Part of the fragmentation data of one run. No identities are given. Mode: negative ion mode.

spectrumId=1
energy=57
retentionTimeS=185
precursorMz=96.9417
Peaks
78.958, 11
79.956, 100
96.938, 7

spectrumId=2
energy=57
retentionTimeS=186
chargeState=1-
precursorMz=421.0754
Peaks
60.050, 52
78.958, 100
303.256, 66
421.078, 86

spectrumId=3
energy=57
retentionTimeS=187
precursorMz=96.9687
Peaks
78.958, 100
79.956, 54

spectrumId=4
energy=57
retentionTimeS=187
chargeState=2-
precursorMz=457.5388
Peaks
78.958, 100
98.948, 46
111.019, 68
123.568, 49
900.766, 60

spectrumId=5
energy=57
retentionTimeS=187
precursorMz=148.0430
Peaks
61.016, 81
79.033, 93
84.009, 100
95.928, 96

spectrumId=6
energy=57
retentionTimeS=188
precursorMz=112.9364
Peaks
68.995, 100
79.956, 7
112.936, 15

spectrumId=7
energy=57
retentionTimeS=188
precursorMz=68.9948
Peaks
61.564, 8
68.995, 100

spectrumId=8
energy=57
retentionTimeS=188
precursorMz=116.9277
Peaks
59.020, 6
70.038, 6
73.028, 12
99.925, 77
113.089, 6
116.928, 100

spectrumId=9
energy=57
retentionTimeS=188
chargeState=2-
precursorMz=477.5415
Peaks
78.958, 100
96.772, 39
111.019, 55
122.949, 39
332.224, 44
333.160, 50
456.304, 42

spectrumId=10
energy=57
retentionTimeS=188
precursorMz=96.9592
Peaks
78.958, 99
79.957, 16
96.959, 100

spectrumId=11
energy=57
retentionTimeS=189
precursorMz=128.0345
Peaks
128.034, 100

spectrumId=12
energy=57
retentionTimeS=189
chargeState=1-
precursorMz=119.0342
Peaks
85.407, 60
119.034, 100

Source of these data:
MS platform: Thermo Q Exactive HF hybrid Orbitrap
Material: bacterial growth medium
Run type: medium control
Medium: Brain Heart Infusion
Treatment: Tramadolhydrochloride
Dose: 20 µM
Run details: sample source: bacterial growth media
Title: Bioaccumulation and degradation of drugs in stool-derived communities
